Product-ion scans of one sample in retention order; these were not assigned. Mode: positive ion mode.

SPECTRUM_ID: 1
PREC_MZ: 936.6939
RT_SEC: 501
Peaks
545.312/999
527.300/505
323.187/471
601.378/401
489.244/355
657.443/341
267.126/203
433.194/200
415.181/185
433.177/126
583.364/110
639.420/107
489.268/107
657.389/93

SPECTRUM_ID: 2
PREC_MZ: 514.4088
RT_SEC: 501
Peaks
325.265/999
479.344/232
73.033/215
145.122/96
121.100/87
89.064/75
451.329/56
371.223/51
45.035/36
175.144/35

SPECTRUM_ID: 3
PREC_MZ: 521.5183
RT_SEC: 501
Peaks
242.248/999
280.264/179
263.237/166
245.226/80
95.087/34

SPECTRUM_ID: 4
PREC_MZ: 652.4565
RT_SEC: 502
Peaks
280.266/999
133.065/568
163.074/383
263.236/341
245.226/330
331.158/280
373.329/220
373.168/219
181.086/218
147.080/196
145.067/166
617.414/161
336.178/149
95.088/142

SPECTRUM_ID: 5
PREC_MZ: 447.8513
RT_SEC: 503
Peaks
337.188/999
107.047/154
95.088/109
182.011/101
81.070/90
121.102/82
268.122/81
226.071/75
139.006/59
55.056/37

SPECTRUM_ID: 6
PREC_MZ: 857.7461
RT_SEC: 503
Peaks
299.236/999
578.494/717
439.370/567
438.856/507
438.871/362
299.735/252
578.991/134
313.253/49
313.281/49
280.261/35

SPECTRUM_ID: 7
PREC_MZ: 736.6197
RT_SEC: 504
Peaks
280.263/999
263.239/538
439.354/313
245.226/270
411.363/240
439.321/152
191.182/138
175.144/132
203.179/117
163.147/116
149.134/111
411.210/111
457.370/107
161.131/87

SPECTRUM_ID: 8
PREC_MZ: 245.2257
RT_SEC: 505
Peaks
91.054/999
105.070/761
245.224/684
93.069/576
79.054/493
67.055/450
147.116/415
107.085/397
95.086/379
133.100/368
161.130/359
119.084/335
81.069/330
121.100/286

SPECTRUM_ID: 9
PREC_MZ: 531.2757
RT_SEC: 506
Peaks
119.087/999
133.065/127
263.125/84
91.057/80
531.274/60
235.149/60
135.078/45
80.050/35

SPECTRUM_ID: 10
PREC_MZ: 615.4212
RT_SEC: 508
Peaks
615.422/999
597.372/100
347.215/76
336.183/56
335.122/56
336.122/38
336.270/38
335.291/37
147.120/37
291.184/35
95.091/30
336.250/19

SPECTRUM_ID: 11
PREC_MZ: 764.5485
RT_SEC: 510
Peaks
313.276/999
764.556/243
747.508/103
280.258/81
485.313/65
467.361/63
467.281/45
449.346/44
109.105/35
729.492/34
693.456/33

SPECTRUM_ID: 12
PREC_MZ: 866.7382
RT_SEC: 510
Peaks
337.190/999
447.854/781
587.477/396
336.189/325
587.982/310
727.099/268
307.225/224
587.459/224
263.163/184
207.099/163
263.239/161
764.580/157
280.280/143
327.296/128

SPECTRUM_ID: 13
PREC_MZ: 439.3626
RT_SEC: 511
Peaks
319.194/999
191.181/768
205.192/685
67.055/621
203.180/569
299.239/553
249.193/504
109.112/501
177.162/478
393.351/475
203.190/455
329.188/435
161.136/406
149.135/390

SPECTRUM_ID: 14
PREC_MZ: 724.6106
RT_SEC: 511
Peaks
427.342/999
409.333/392
353.303/102
280.262/95
263.240/90
445.373/57
245.222/55
445.342/52
409.361/42
307.295/41

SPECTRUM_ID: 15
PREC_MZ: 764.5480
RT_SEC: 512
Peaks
313.275/999
485.302/113
485.353/74
729.528/66
545.258/63
449.258/46
280.262/45
467.265/44
239.244/42
485.285/39
263.239/31

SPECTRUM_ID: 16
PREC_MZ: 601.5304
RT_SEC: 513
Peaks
322.277/999
305.246/973
263.233/91
287.216/81
179.153/57
137.095/56
427.353/55
105.068/55
221.157/52
583.397/52
280.266/45
221.143/40
81.071/38
135.119/37

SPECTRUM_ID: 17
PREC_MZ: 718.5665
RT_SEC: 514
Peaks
665.599/999
701.615/577
384.324/565
401.355/407
683.604/225
682.597/156
665.569/139
718.558/129
664.587/78
355.298/58
353.283/52
683.517/36
367.305/33

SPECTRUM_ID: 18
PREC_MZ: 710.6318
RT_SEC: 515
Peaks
413.358/999
395.349/120
675.468/105
693.458/57
321.316/51
521.444/46
303.302/37
693.533/35
692.575/35

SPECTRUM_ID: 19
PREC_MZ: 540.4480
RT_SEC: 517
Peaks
540.441/999
327.205/830
89.061/452
133.087/404
523.414/313
177.110/193
221.139/80
283.183/68
523.442/68
239.150/42
45.036/38
57.075/37
265.170/35
459.382/35

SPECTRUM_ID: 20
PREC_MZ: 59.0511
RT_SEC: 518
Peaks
43.021/999
41.040/110
42.016/89

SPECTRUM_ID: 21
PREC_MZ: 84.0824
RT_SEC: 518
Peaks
42.037/999
41.042/326
43.057/216
57.938/98
40.920/33

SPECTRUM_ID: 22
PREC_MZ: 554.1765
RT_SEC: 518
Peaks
355.072/999
371.103/708
223.064/446
266.999/399
281.053/340
207.034/229
73.048/136
341.013/57
297.082/57
265.018/46
429.088/39
445.128/36

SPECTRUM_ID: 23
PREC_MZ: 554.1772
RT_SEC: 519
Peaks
355.072/999
371.102/742
267.000/429
223.065/401
281.051/354
207.032/266
73.049/126
297.081/62
429.086/41
341.034/40
341.020/38
265.019/34

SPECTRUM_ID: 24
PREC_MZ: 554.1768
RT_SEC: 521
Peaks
355.071/999
371.101/566
223.065/454
281.053/369
266.998/348
207.031/241
73.048/141
256.265/104
341.010/69
265.021/67
80.053/62
297.087/61
415.041/30

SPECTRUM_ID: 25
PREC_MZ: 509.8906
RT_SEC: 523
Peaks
256.262/999
163.077/139
107.047/113
133.064/106
145.065/94
257.267/84
149.060/64
225.103/52
159.081/49
105.071/49
147.083/42
493.213/39
119.053/38
181.089/35

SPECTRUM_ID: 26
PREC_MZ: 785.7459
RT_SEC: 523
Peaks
402.866/999
530.494/895
275.237/467
403.370/240
530.999/205
284.240/85
275.740/59
530.465/55
732.624/48
411.866/48
307.200/42
293.242/41
749.556/33
297.247/31

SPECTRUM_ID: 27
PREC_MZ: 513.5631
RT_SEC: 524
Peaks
257.267/999
256.264/653
258.270/646

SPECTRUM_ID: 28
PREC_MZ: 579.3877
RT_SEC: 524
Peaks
177.055/999
561.379/363
257.268/313
256.266/205
258.272/193
145.029/192
324.241/165
117.033/31

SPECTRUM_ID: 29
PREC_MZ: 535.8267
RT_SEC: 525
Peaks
282.279/999
256.262/389
281.048/313
280.266/156
341.013/138
415.028/114
142.122/89
247.248/88
147.066/79
280.241/62
265.245/61
111.083/59
69.069/47

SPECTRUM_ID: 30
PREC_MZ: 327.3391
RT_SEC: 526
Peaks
46.069/999
215.022/377
93.074/124
95.086/84
69.073/36

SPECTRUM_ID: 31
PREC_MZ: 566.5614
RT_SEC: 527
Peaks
284.285/999
283.282/958
285.286/371
282.279/164
249.249/150
248.244/147
266.255/147
267.259/134
247.241/73
98.105/55
97.101/54
268.261/49
150.136/48
265.252/48

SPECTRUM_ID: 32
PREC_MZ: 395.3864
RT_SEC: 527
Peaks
114.092/999
95.085/320
81.072/169
101.065/94
93.073/91
73.031/40

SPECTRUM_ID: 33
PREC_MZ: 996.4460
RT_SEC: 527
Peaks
574.535/999
282.281/881
575.037/543
433.901/430
265.250/138
442.901/126
247.244/86
434.394/83
715.545/67
574.502/42
265.261/41

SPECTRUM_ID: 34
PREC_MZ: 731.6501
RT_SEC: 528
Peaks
339.215/999
309.736/989
309.238/984
697.439/819
450.879/699
450.373/658
715.428/415
714.514/414
619.471/386
282.285/325
591.532/283
450.393/247
715.469/207
449.885/164

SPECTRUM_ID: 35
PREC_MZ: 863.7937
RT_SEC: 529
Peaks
441.889/999
301.251/506
583.032/395
582.532/373
582.512/331
442.392/242
434.908/231
443.416/149
301.760/146
443.909/84
582.567/64
303.271/46
582.497/43
575.046/43

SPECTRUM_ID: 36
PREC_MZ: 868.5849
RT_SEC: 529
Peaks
305.266/999
304.264/996
306.273/268
327.292/186
301.253/100
569.315/86
207.101/43
441.882/43
475.241/31

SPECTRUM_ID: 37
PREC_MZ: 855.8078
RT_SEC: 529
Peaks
574.532/999
575.037/510
433.897/497
434.399/174
293.265/117
442.902/90
443.402/53
293.764/46

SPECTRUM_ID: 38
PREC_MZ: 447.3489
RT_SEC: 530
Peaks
447.349/999
195.064/114
251.132/104
237.110/90
209.084/71
265.144/59
307.190/48
223.103/41
181.052/34
391.278/29
349.239/27
195.084/15
85.104/13
137.065/13

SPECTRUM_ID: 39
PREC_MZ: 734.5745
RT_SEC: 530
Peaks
453.302/999
282.281/920
681.596/687
407.296/576
717.614/467
663.582/460
271.168/357
409.310/336
699.602/219
384.333/194
401.347/190
435.299/184
361.292/160
417.348/157

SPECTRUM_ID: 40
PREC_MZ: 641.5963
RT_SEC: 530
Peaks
360.324/999
318.280/304
276.233/212

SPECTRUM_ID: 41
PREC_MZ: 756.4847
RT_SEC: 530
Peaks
282.283/999
756.481/358
304.261/258
475.332/232
247.242/186
163.076/113
469.333/102
431.277/98
304.276/82
295.126/81
133.067/68
475.280/64
685.502/62
170.161/62

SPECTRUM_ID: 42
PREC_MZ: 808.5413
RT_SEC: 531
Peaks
337.347/999
611.452/984
365.342/590
593.436/333
509.378/303
211.098/156
527.385/142
383.348/116
319.333/111
347.331/87
85.065/85
629.460/78
773.489/65
229.100/59

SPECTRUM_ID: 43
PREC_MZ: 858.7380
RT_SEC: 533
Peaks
415.416/999
379.394/772
577.468/227
397.402/197
361.380/181
97.102/53
111.117/44
577.429/37
577.504/37
109.103/32

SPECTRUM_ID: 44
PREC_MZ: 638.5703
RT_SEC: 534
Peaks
282.281/999
339.286/383
132.102/234
247.244/218
638.564/166
603.478/161
585.470/159
265.254/131
603.449/90
135.115/68
95.085/68
121.104/56
621.484/55
149.131/53

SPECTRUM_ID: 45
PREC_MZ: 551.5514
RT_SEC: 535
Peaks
270.276/999
265.255/240
282.277/236
163.080/92
149.131/87
282.294/55
114.091/38
83.089/33
283.281/30

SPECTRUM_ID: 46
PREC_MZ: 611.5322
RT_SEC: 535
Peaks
330.280/999
282.278/441
330.306/228
280.267/210
282.295/147
265.260/123
111.121/106
109.101/105
183.128/102
298.277/87
81.074/68
69.073/63
137.132/59

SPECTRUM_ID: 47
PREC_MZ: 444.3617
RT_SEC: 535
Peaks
130.160/999
391.343/272
390.375/271
408.377/250
409.315/222
95.085/214
444.359/174
390.401/109
161.096/105
81.072/99
408.393/83
67.062/67
391.364/54
125.093/31

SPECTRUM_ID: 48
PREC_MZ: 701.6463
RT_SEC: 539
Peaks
665.596/999
384.327/372
401.352/337
683.605/183
355.304/53

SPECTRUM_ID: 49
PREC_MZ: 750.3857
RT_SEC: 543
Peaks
80.051/999
431.228/967
750.385/927
671.338/880
551.282/747
270.275/732
671.366/658
270.289/419
511.250/288
483.197/280
111.045/268
715.508/227
105.072/217
282.279/214

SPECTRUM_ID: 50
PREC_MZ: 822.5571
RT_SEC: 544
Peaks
625.464/999
337.346/682
365.341/289
607.444/172
509.383/133
225.115/103
607.467/83
347.336/69
243.125/60
99.081/54
383.358/45
319.327/39
127.040/38

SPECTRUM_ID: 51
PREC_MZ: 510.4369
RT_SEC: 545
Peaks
493.417/999
89.060/441
283.180/294
133.085/291
510.435/204
299.294/198
475.427/184
133.065/180
71.088/152
145.064/145
119.092/118
450.365/102
105.069/86
493.374/80

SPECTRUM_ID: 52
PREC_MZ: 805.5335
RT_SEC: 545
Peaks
337.346/999
365.345/961
625.455/760
625.484/576
509.389/545
384.324/430
607.447/362
383.349/329
225.112/282
665.611/271
611.337/260
770.520/233
701.616/223
243.118/197

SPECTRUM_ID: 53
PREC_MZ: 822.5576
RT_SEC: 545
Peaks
625.468/999
337.347/500
365.341/249
607.457/183
509.381/129
225.114/106
383.353/89
243.122/65
787.594/57
643.482/57
99.080/52
319.348/42
805.605/41
769.551/40

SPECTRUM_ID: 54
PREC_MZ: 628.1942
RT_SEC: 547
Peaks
355.072/999
371.103/650
267.000/390
281.052/341
223.063/303
608.335/227
429.088/189
445.124/170
341.025/146
207.034/118
73.049/96
297.087/61
590.338/55
608.372/52

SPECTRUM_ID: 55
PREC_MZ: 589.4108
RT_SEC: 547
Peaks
177.056/999
409.346/871
589.402/761
145.029/218
291.269/38
571.385/32
178.053/30

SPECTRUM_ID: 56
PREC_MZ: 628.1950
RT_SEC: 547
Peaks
355.070/999
371.101/686
281.052/336
266.998/333
223.062/301
445.119/205
341.019/166
429.085/149
73.048/108
207.031/103
297.081/89
341.036/54
221.087/33

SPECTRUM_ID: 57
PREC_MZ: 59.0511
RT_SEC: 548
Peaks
43.021/999
42.013/190
41.044/51
59.051/47

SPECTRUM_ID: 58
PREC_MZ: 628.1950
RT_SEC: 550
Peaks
355.071/999
371.101/636
267.003/262
223.064/224
341.024/193
281.052/186
429.082/182
73.049/94
445.134/88
207.030/83
445.111/72
177.057/55
149.048/51
145.030/50

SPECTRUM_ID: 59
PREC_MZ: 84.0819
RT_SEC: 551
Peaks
42.037/999
41.043/232
43.057/198

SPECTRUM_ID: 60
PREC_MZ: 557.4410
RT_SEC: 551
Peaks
557.438/999
465.396/214
483.409/208
391.344/197
409.368/134
539.422/132
97.105/56
95.088/51
465.371/41
69.072/39
191.181/39
83.090/35
131.073/33
123.118/32

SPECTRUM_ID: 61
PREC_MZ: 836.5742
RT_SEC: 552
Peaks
639.482/999
351.359/579
701.618/523
665.616/291
667.626/194
657.490/193
379.360/182
99.082/122
351.382/106
639.459/95
523.382/86
243.124/59
225.112/56
836.574/54

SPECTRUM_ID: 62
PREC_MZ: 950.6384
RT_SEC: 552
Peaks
259.171/999
859.542/127
441.403/121
821.490/116
841.516/109
897.579/104
492.337/90
747.415/79
859.514/76
803.467/74
897.617/69
841.555/50
785.485/49
709.335/46

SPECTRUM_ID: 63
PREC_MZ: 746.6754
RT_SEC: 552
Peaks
665.601/999
723.600/838
701.620/558
384.327/387
401.355/317
683.606/238
746.677/86
355.299/40
666.589/30

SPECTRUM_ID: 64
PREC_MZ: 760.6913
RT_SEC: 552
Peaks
665.598/999
701.616/525
401.352/332
384.325/292
683.602/130
760.694/88
355.300/46
367.298/38

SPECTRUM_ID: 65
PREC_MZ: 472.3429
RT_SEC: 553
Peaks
363.301/999
173.133/269
219.137/182
409.311/122
187.147/108
307.239/105
183.120/103
437.385/93
135.117/88
145.098/87
239.183/83
189.160/78
293.221/65
95.093/59

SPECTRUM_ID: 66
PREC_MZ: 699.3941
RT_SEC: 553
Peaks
681.591/999
384.329/608
647.632/607
663.571/559
382.396/520
663.606/447
383.389/380
647.664/257
382.303/254
401.361/232
382.319/226
381.382/212
382.366/198
645.635/184

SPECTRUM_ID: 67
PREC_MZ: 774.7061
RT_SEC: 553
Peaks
774.702/999
665.601/998
701.623/626
74.098/260
701.591/194
401.351/194
726.635/144
726.601/135
384.321/131
645.671/85
683.587/52
665.633/52
645.612/51
401.372/40

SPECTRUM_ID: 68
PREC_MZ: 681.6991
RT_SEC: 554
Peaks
645.626/999
381.383/395
663.637/308
364.358/173
646.636/83
100.113/81

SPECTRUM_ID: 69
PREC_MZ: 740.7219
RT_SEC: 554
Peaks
645.628/999
681.650/839
663.633/319
381.384/263
364.357/64
726.614/52

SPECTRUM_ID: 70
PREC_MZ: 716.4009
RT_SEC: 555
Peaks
699.371/999
119.086/725
681.596/311
565.303/228
663.566/202
431.218/198
563.288/196
285.168/165
699.597/161
401.355/157
413.223/115
411.196/106
539.281/101
431.236/99

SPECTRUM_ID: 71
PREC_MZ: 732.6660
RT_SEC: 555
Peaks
665.599/999
701.624/550
384.328/358
401.354/330
683.609/178
552.486/79
714.617/58
703.619/32
697.506/32
355.303/32

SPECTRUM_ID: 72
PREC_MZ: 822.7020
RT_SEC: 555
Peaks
665.599/999
122.097/889
701.615/325
401.352/294
701.636/283
562.546/282
384.323/233
683.618/155
665.563/153
769.558/110
759.519/109
805.638/90
787.520/89
787.583/89

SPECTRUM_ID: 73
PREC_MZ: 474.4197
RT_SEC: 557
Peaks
439.371/999
111.120/195
95.088/149
81.073/108
97.100/107
109.096/92
69.072/82
277.246/73
121.101/73
474.418/72
433.301/69
421.345/68
137.133/64
67.059/58

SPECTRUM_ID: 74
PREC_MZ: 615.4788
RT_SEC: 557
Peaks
332.292/999
597.458/579
284.296/525
427.372/446
285.296/326
597.486/263
331.238/157
332.317/118
327.225/117
306.268/113
83.086/98
121.068/95
213.112/94
213.121/94

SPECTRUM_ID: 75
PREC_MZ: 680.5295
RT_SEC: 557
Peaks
645.631/999
381.384/269
645.596/238
663.642/166
663.522/133
663.459/111
447.364/109
607.403/95
645.503/94
564.434/92
680.521/90
284.295/80
419.355/79
364.357/78

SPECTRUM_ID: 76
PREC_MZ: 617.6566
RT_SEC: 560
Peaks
333.295/999
332.294/756
334.307/490
308.283/193
334.289/89
109.100/51
95.088/48
306.278/43

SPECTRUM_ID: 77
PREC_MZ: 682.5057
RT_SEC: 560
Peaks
646.629/999
664.640/319
382.388/271
381.382/139
365.359/81
364.357/53
100.112/52
310.312/45

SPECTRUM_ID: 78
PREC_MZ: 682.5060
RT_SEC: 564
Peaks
646.633/999
664.642/246
382.390/214
381.384/180
665.513/87
310.310/51
245.186/48
365.362/48
100.113/47
364.357/42
421.342/30

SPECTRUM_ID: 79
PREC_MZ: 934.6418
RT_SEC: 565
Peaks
934.631/999
749.418/457
527.296/323
693.362/304
637.299/275
471.237/223
731.411/221
581.235/203
415.176/195
675.340/164
619.287/136
805.477/120
563.228/104
639.420/100

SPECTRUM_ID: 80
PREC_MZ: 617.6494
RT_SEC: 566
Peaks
599.507/999
310.306/863
145.102/393
89.058/154
80.053/73

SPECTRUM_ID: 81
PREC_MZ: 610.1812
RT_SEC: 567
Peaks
355.070/999
610.179/393
411.372/278
267.000/249
221.082/248
395.364/242
281.054/190
575.468/183
301.140/172
431.387/158
413.391/155
279.228/153
95.086/147
577.106/146

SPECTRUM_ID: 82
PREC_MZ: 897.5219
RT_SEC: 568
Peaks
862.492/999
897.530/515
844.503/99
844.477/90
826.502/75
673.473/63
207.138/63
370.144/63
717.636/61
451.329/55
681.480/55
699.514/43
863.521/38
225.151/34

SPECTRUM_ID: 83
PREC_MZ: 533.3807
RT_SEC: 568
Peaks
177.055/999
145.029/300
117.032/59
149.062/53
125.092/49
474.306/47
89.040/46

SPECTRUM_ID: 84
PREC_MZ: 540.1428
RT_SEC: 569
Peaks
283.048/999
223.065/493
207.033/476
281.051/369
417.029/339
209.036/303
225.062/299
282.053/297
328.962/241
522.363/202
80.050/187
253.223/158
522.465/152
81.069/139

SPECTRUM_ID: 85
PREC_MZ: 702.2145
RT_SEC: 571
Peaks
666.602/999
385.331/371
402.359/294
684.612/176
384.328/148
401.356/124
355.072/113
665.594/99
371.103/69
341.019/64
429.088/61
445.124/48
281.051/43
356.307/40

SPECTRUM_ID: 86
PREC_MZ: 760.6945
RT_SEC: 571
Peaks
665.594/999
701.616/766
384.329/469
401.357/391
683.608/260
760.689/95
355.302/62
666.615/47
349.355/40
341.308/31

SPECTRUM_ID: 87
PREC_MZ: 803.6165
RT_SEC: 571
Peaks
220.180/999
219.177/826
786.542/211
221.184/191
384.326/117
355.302/80
401.347/63
665.602/44
757.531/31

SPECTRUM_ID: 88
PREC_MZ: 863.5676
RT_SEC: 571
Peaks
80.051/999
863.559/734
431.181/363
220.178/284
828.670/237
219.179/187
554.473/103
491.335/97
463.352/94
433.172/68
221.175/65
845.552/64
845.646/64
423.318/45

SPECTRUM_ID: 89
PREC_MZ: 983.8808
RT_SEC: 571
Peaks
665.593/999
384.330/166
965.840/142
401.340/109
863.616/96
947.849/80
431.169/63
965.877/54
912.740/53
683.618/34

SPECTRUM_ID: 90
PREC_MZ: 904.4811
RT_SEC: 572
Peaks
542.260/999
904.486/514
460.333/499
872.445/328
689.333/191
607.404/139
689.306/137
872.488/122
872.410/105
721.345/96
515.276/94
443.307/87
461.341/72
540.267/70

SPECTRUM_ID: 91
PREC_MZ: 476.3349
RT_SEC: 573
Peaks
347.165/999
291.116/799
235.049/682
459.299/552
441.373/394
403.229/329
459.325/301
458.450/301
105.071/240
347.185/175
203.179/67
89.064/44

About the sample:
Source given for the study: unidentified soil organisms
Acquired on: TripleTOF 5600
Run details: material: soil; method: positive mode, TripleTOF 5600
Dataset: Nitrogen deposition soil samples
Tags: untargeted soil metabolomics
